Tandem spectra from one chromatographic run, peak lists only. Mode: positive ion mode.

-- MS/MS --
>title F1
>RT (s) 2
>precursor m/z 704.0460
602.0277 : 7.8
622.0308 : 4.7
644.0133 : 100.0
645.0126 : 12.0
685.9847 : 3.7

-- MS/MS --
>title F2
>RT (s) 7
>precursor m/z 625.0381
393.9709 : 2.5
455.9886 : 2.3
475.9947 : 2.7
477.9907 : 4.6
540.0069 : 11.8
558.0164 : 3.8
622.0286 : 100.0
623.0316 : 19.8

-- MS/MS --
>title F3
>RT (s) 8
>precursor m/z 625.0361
393.9713 : 2.5
475.9945 : 2.6
477.9894 : 4.5
540.0057 : 12.0
558.0164 : 4.0
622.0288 : 100.0
623.0318 : 19.2

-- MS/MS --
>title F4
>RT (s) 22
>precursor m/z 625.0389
393.9717 : 3.2
455.9877 : 2.5
475.9952 : 3.1
477.9901 : 4.9
540.0066 : 12.7
558.0170 : 4.1
622.0291 : 100.0
623.0318 : 19.0

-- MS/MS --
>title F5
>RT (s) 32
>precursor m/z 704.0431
84.0814 : 4.7
143.0311 : 4.3
582.0123 : 5.8
602.0186 : 14.8
622.0396 : 5.6
644.0097 : 100.0
645.0160 : 17.0
685.9747 : 6.6

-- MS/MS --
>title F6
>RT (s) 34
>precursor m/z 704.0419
84.0812 : 11.2
582.0196 : 8.2
602.0219 : 14.0
644.0065 : 100.0
645.0110 : 19.3

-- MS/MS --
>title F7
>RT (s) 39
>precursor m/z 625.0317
393.9708 : 2.6
455.9889 : 2.3
475.9940 : 2.3
477.9894 : 4.6
540.0063 : 12.1
541.0096 : 2.0
558.0157 : 4.0
622.0287 : 100.0
623.0323 : 19.4

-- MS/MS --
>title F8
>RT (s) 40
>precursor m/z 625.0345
393.9717 : 2.8
455.9876 : 2.6
475.9954 : 3.1
477.9904 : 4.5
540.0065 : 12.3
558.0177 : 4.0
622.0291 : 100.0
623.0319 : 19.0

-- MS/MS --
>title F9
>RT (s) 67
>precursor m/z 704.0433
84.0788 : 3.7
602.0214 : 15.3
603.0294 : 3.5
622.0219 : 8.2
644.0115 : 100.0
645.0070 : 8.5

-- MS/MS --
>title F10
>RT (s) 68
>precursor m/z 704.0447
582.0196 : 4.1
601.9769 : 4.5
602.0254 : 15.9
603.0319 : 6.7
622.0328 : 7.3
644.0094 : 100.0
645.0073 : 17.8
646.0198 : 4.4

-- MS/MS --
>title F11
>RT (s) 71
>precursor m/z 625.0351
393.9724 : 2.7
455.9873 : 2.1
475.9959 : 2.5
477.9897 : 4.6
540.0061 : 11.7
558.0165 : 4.2
622.0287 : 100.0
623.0314 : 19.7

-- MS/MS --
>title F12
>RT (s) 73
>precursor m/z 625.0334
393.9715 : 2.6
455.9893 : 2.1
475.9937 : 2.5
477.9903 : 4.7
540.0065 : 11.9
558.0167 : 3.9
622.0290 : 100.0
623.0318 : 19.0

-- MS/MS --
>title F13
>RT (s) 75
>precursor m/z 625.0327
393.9713 : 2.8
455.9886 : 2.5
475.9937 : 2.6
477.9893 : 4.7
540.0065 : 11.6
558.0179 : 3.8
622.0289 : 100.0
623.0320 : 19.6

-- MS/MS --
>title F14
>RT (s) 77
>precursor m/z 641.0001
582.0154 : 35.7
602.0200 : 100.0

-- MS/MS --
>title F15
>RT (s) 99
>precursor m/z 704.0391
84.0833 : 7.1
602.0255 : 26.9
644.0069 : 100.0
645.0078 : 15.3

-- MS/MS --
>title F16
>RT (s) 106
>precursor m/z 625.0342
393.9720 : 2.7
455.9879 : 2.1
475.9949 : 2.4
477.9905 : 4.5
540.0070 : 11.7
558.0171 : 3.6
622.0292 : 100.0
623.0320 : 19.6

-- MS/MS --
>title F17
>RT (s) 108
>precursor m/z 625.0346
393.9712 : 2.7
455.9873 : 2.3
475.9937 : 2.5
477.9894 : 4.8
540.0068 : 12.6
558.0165 : 4.0
622.0291 : 100.0
623.0322 : 18.9

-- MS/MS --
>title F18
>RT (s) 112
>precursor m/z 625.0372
393.9716 : 3.2
455.9890 : 2.5
475.9946 : 3.0
477.9896 : 5.2
540.0063 : 13.2
541.0095 : 2.1
558.0173 : 4.4
622.0289 : 100.0
623.0320 : 19.9

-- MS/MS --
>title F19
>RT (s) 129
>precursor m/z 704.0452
84.0814 : 7.1
602.0229 : 10.9
622.0300 : 7.8
644.0115 : 100.0
645.0116 : 16.0
685.9801 : 4.3

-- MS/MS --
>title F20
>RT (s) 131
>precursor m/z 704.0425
602.0204 : 21.3
622.0197 : 7.7
644.0099 : 100.0
645.0176 : 20.3
685.9695 : 10.6

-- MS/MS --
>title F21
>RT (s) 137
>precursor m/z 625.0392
393.9714 : 2.7
455.9886 : 2.4
475.9941 : 2.7
477.9901 : 4.4
540.0070 : 12.4
558.0170 : 4.0
622.0289 : 100.0
623.0314 : 20.2

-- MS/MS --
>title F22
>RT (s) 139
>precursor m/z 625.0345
393.9713 : 2.5
455.9867 : 2.1
475.9953 : 2.5
477.9885 : 4.8
540.0068 : 11.4
558.0166 : 3.7
622.0287 : 100.0
623.0309 : 19.7

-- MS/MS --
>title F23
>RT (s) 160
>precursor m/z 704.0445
84.9604 : 4.2
582.0220 : 3.9
602.0269 : 8.4
622.0293 : 6.1
644.0120 : 100.0
645.0113 : 14.3
646.0204 : 3.9

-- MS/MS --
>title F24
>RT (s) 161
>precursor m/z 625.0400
393.9711 : 2.5
455.9892 : 2.1
475.9946 : 2.3
477.9890 : 4.5
540.0065 : 11.5
558.0175 : 3.8
622.0288 : 100.0
623.0318 : 19.9

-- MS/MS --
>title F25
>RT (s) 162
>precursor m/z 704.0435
602.0199 : 16.5
644.0119 : 100.0
645.0132 : 20.2
685.9877 : 7.6

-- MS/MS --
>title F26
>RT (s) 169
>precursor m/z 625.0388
393.9719 : 2.9
455.9873 : 2.5
475.9943 : 2.9
477.9911 : 4.7
540.0069 : 12.9
558.0186 : 4.1
622.0289 : 100.0
623.0316 : 18.4

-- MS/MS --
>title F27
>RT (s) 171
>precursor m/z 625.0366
393.9722 : 2.7
455.9884 : 2.1
475.9938 : 2.1
477.9903 : 4.5
540.0065 : 12.0
558.0164 : 3.6
622.0284 : 100.0
623.0316 : 19.4

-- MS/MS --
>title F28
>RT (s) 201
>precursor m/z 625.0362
393.9722 : 3.0
455.9888 : 2.4
475.9945 : 2.9
477.9904 : 4.6
540.0069 : 12.7
558.0165 : 4.1
622.0288 : 100.0
623.0318 : 20.1

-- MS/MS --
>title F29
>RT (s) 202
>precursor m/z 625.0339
393.9725 : 2.9
455.9873 : 2.3
475.9944 : 2.7
477.9900 : 4.7
540.0066 : 12.5
558.0179 : 4.3
622.0285 : 100.0
623.0314 : 19.7

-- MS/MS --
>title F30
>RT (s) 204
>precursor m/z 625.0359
393.9722 : 2.8
455.9874 : 2.3
475.9928 : 2.4
477.9901 : 4.5
540.0062 : 12.4
558.0169 : 4.2
622.0284 : 100.0
623.0316 : 20.3

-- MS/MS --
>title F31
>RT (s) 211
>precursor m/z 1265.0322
80.9498 : 10.2
643.9574 : 5.5
644.0079 : 100.0
645.0203 : 10.5

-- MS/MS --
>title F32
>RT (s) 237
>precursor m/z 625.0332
393.9719 : 2.8
455.9885 : 2.5
475.9940 : 2.5
477.9899 : 4.7
540.0074 : 12.8
558.0175 : 3.9
622.0287 : 100.0
623.0316 : 20.1

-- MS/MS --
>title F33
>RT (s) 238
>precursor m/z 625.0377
393.9713 : 3.2
413.9782 : 2.1
415.9732 : 2.1
455.9885 : 3.0
475.9935 : 3.1
477.9901 : 5.2
540.0065 : 14.0
541.0100 : 2.3
558.0165 : 4.5
622.0289 : 100.0
623.0321 : 19.1

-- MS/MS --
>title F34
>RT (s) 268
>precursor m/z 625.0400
393.9719 : 2.7
455.9890 : 2.3
475.9951 : 2.7
477.9900 : 4.4
540.0063 : 12.3
558.0163 : 3.8
622.0285 : 100.0
623.0321 : 18.8

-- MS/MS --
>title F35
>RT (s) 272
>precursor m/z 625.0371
393.9721 : 3.0
455.9871 : 2.6
475.9922 : 2.8
477.9906 : 4.9
540.0065 : 12.5
558.0163 : 3.8
622.0293 : 100.0
623.0323 : 19.5

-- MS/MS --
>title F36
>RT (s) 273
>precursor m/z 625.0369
393.9717 : 2.8
455.9878 : 2.2
475.9947 : 2.4
477.9899 : 4.9
540.0066 : 12.2
558.0167 : 3.9
622.0287 : 100.0
623.0313 : 19.4

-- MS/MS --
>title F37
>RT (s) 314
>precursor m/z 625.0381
393.9720 : 2.8
455.9883 : 2.2
475.9944 : 2.7
477.9908 : 4.5
540.0061 : 12.5
558.0173 : 3.8
622.0285 : 100.0
623.0316 : 19.3

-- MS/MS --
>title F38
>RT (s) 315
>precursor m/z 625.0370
393.9728 : 2.7
455.9896 : 2.6
475.9950 : 2.9
477.9902 : 4.7
540.0061 : 12.0
558.0176 : 4.1
622.0290 : 100.0
623.0320 : 18.7

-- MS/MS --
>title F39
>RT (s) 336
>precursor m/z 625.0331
393.9719 : 2.3
455.9893 : 2.4
475.9939 : 2.7
477.9909 : 4.8
540.0065 : 11.9
558.0185 : 3.8
622.0289 : 100.0
623.0315 : 19.8

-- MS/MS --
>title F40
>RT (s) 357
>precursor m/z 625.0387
393.9719 : 2.6
455.9869 : 2.2
475.9929 : 2.5
477.9898 : 4.1
540.0063 : 11.6
558.0173 : 4.2
622.0285 : 100.0
623.0314 : 19.3

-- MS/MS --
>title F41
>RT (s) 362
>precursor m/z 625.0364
393.9711 : 2.7
455.9894 : 2.4
475.9947 : 2.9
477.9900 : 4.6
540.0070 : 12.6
558.0163 : 3.9
622.0286 : 100.0
623.0312 : 19.6

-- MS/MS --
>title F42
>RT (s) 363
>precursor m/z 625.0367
393.9728 : 2.6
455.9883 : 2.5
475.9939 : 2.6
477.9913 : 4.9
540.0074 : 12.5
541.0105 : 2.0
558.0168 : 4.0
622.0294 : 100.0
623.0318 : 19.8

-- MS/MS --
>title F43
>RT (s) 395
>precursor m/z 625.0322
393.9719 : 2.5
455.9879 : 2.5
475.9937 : 2.9
477.9901 : 4.2
540.0064 : 12.6
558.0164 : 4.4
622.0287 : 100.0
623.0319 : 20.7

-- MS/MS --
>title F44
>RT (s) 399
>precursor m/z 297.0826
73.0486 : 9.7
91.0572 : 9.0
148.9025 : 8.0
187.9287 : 7.1
207.0323 : 11.6
209.0154 : 7.4
225.0444 : 38.2
226.0449 : 9.9
227.0374 : 8.0
248.9867 : 14.3
265.0205 : 56.7
266.0212 : 15.9
267.0046 : 67.0
267.9981 : 27.0
268.9942 : 18.1
281.0514 : 39.3
282.0561 : 29.4
283.0302 : 100.0
284.0308 : 27.8
285.0283 : 14.5

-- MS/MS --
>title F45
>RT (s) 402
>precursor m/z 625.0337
393.9725 : 2.8
455.9902 : 2.4
475.9943 : 2.5
477.9898 : 4.4
540.0063 : 12.0
558.0170 : 3.9
622.0293 : 100.0
623.0328 : 17.8

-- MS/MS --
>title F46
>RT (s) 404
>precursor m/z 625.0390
393.9712 : 2.8
455.9877 : 2.4
475.9942 : 2.2
477.9904 : 4.4
540.0068 : 12.1
558.0167 : 3.2
622.0286 : 100.0
623.0312 : 18.9

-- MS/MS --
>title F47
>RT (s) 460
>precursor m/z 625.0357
393.9713 : 2.7
455.9895 : 2.6
475.9960 : 2.8
477.9891 : 4.6
540.0062 : 12.4
558.0173 : 4.1
622.0287 : 100.0
623.0320 : 20.3

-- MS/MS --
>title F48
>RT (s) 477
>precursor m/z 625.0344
393.9713 : 2.7
455.9876 : 2.1
475.9943 : 2.7
477.9898 : 4.5
540.0065 : 11.1
558.0171 : 3.8
622.0284 : 100.0
623.0317 : 19.0

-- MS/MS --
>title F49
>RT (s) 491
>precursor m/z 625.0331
393.9712 : 2.8
455.9885 : 2.4
475.9927 : 2.5
477.9907 : 4.5
540.0071 : 11.4
558.0187 : 4.4
622.0286 : 100.0
623.0322 : 18.3

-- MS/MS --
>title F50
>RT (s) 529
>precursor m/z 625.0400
393.9726 : 2.4
455.9886 : 2.2
475.9951 : 2.4
477.9908 : 4.4
540.0062 : 12.9
558.0175 : 4.1
622.0290 : 100.0
623.0322 : 19.3

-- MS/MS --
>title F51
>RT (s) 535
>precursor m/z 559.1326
80.9482 : 6.2
207.0352 : 4.0
299.0662 : 4.0
301.0590 : 3.4
357.0716 : 6.3
559.1312 : 100.0

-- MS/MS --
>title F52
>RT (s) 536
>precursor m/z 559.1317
207.0297 : 1.2
208.0340 : 0.9
223.0642 : 3.7
224.0634 : 1.7
225.0458 : 4.6
227.0402 : 1.4
268.9938 : 0.8
282.0526 : 1.5
283.0491 : 1.6
285.0084 : 1.3
287.0085 : 2.3
299.0630 : 2.1
300.0619 : 2.0
301.0640 : 2.1
302.0517 : 1.0
355.0753 : 1.5
356.0788 : 0.7
357.0687 : 4.7
358.0679 : 3.0
359.0670 : 0.9
371.0993 : 1.0
559.1302 : 100.0

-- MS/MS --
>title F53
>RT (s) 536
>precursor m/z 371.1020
73.0488 : 16.8
80.9477 : 5.1
91.0586 : 6.5
149.0452 : 6.8
169.0361 : 5.8
225.0473 : 6.5
266.9997 : 41.7
267.9980 : 10.1
268.9754 : 19.1
269.9846 : 5.6
281.0485 : 13.9
283.0356 : 10.0
285.0093 : 100.0
286.0122 : 23.6
287.0086 : 16.3
288.0065 : 5.5
299.0606 : 37.2
300.0617 : 10.6
301.0647 : 4.7
337.8014 : 4.8
355.0703 : 6.6
368.4193 : 4.1

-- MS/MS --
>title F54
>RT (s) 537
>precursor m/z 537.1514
167.0576 : 8.4
207.0318 : 13.6
223.0631 : 51.6
224.0635 : 20.3
225.0439 : 49.8
226.0464 : 9.2
227.0405 : 10.3
267.0004 : 25.8
281.0512 : 16.7
285.0094 : 72.5
286.0096 : 18.6
287.0096 : 8.5
299.0609 : 58.2
300.0623 : 14.6
301.0619 : 10.8
355.0713 : 100.0
356.0714 : 29.0
357.0679 : 32.1
359.0343 : 11.3
371.1024 : 14.5
372.1007 : 10.9
373.0978 : 8.5

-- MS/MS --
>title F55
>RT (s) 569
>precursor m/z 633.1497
223.0609 : 2.8
224.0647 : 5.7
225.0556 : 2.9
266.9990 : 2.3
268.9990 : 4.9
281.0488 : 2.0
283.0532 : 2.1
286.0046 : 2.2
287.0068 : 4.4
299.0629 : 5.0
300.0668 : 2.1
301.0620 : 4.0
355.0695 : 5.1
356.0718 : 9.2
357.0682 : 14.7
358.0753 : 3.2
359.0193 : 2.7
361.0339 : 2.5
362.0287 : 2.0
373.1025 : 2.3
631.3055 : 2.1
633.1502 : 100.0

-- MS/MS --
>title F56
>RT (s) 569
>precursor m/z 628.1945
73.0483 : 5.6
167.0572 : 6.7
223.0647 : 47.7
224.0654 : 8.5
225.0447 : 23.4
267.0013 : 11.5
281.0540 : 14.9
285.0110 : 36.4
286.0126 : 5.2
297.0829 : 5.6
299.0629 : 31.8
300.0643 : 10.1
301.0646 : 7.1
355.0706 : 100.0
356.0688 : 22.3
357.0694 : 16.4
359.0264 : 18.8
361.0224 : 6.9
371.0995 : 16.9
372.1051 : 9.2
429.0819 : 6.3
625.0348 : 8.1

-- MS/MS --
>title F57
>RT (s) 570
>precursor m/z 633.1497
73.0477 : 1.8
223.0645 : 5.4
224.0648 : 3.0
225.0487 : 4.6
226.0420 : 1.6
266.9997 : 1.9
268.9987 : 2.6
281.0520 : 1.9
282.0544 : 1.6
285.0096 : 4.0
286.0118 : 1.9
287.0111 : 3.9
299.0649 : 4.8
300.0632 : 3.0
301.0587 : 3.7
355.0704 : 6.2
356.0707 : 6.1
357.0694 : 12.6
358.0708 : 2.7
361.0275 : 3.0
373.0978 : 2.3
633.1488 : 100.0

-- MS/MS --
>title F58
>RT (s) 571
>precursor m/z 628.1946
73.0479 : 10.2
167.0565 : 8.0
223.0645 : 48.4
224.0660 : 12.4
225.0447 : 20.1
267.0013 : 12.8
281.0520 : 14.7
285.0102 : 42.2
286.0112 : 7.4
297.0848 : 7.2
299.0630 : 50.5
300.0634 : 13.6
301.0630 : 6.7
341.0206 : 8.6
355.0714 : 100.0
356.0718 : 38.1
357.0684 : 22.7
359.0275 : 22.2
360.0287 : 8.2
371.1004 : 21.5
372.1034 : 8.6
429.0874 : 9.8

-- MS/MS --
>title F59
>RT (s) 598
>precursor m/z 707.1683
73.0472 : 3.4
223.0651 : 5.9
225.0623 : 3.0
239.0934 : 3.1
284.8128 : 3.8
285.0099 : 8.7
300.0585 : 4.1
355.0742 : 10.4
356.0682 : 8.2
357.0649 : 10.4
358.0696 : 5.1
359.0269 : 4.8
431.0859 : 5.3
707.1672 : 100.0

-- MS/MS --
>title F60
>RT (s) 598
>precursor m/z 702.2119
167.0546 : 12.2
223.0641 : 52.7
224.0653 : 9.1
225.0463 : 18.7
281.0509 : 15.6
285.0101 : 23.2
297.0846 : 12.5
299.0632 : 43.8
300.0661 : 18.9
341.0203 : 28.5
342.0174 : 12.6
355.0705 : 100.0
356.0721 : 39.7
357.0679 : 22.9
359.0280 : 46.4
360.0300 : 13.4
371.0987 : 35.7
373.0818 : 11.4
429.0894 : 30.2
430.0850 : 11.9
431.0934 : 9.3
445.1208 : 9.1

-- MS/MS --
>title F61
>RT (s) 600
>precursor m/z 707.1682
149.0470 : 1.7
223.0647 : 4.9
224.0649 : 2.7
225.0542 : 3.5
285.0134 : 1.9
287.0080 : 2.0
299.0645 : 2.8
300.0649 : 1.7
301.0606 : 3.4
355.0681 : 8.0
356.0717 : 6.3
357.0689 : 8.6
358.0683 : 2.7
359.0315 : 2.3
360.0274 : 1.6
361.0324 : 2.5
371.0987 : 1.8
373.1008 : 2.1
429.0896 : 1.7
430.0890 : 1.6
431.0921 : 1.9
707.1682 : 100.0

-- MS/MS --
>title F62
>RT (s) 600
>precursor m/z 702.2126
167.0551 : 6.5
223.0646 : 40.9
224.0638 : 10.0
225.0453 : 12.9
266.9996 : 7.8
281.0527 : 17.1
285.0101 : 25.0
286.0120 : 7.9
297.0837 : 11.5
299.0621 : 44.5
300.0608 : 14.6
341.0191 : 16.9
342.0190 : 7.5
355.0708 : 100.0
356.0710 : 34.6
357.0682 : 19.7
359.0292 : 46.0
360.0302 : 10.2
361.0300 : 9.2
371.1018 : 28.6
429.0899 : 21.9
430.0876 : 8.4

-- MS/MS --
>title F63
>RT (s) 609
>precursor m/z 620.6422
125.9929 : 3.9
287.9490 : 3.7
289.9432 : 7.6
290.9307 : 4.8
291.9398 : 4.0
331.9552 : 10.6
351.9602 : 8.6
353.9568 : 4.9
373.9656 : 4.6
393.9711 : 22.4
395.9660 : 3.8
413.9779 : 14.6
415.9738 : 13.3
455.9878 : 17.1
457.9846 : 6.8
475.9944 : 20.7
477.9897 : 38.2
478.9887 : 5.8
540.0065 : 100.0
541.0084 : 10.7
558.0164 : 34.0
559.0249 : 3.9

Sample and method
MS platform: maXis
Run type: blank
Method: C18 reverse phase, positive ESI, Bruker maXis Impact HD
Data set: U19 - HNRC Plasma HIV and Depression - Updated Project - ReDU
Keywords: HNRC, Plasma, HIV, Depression
MassIVE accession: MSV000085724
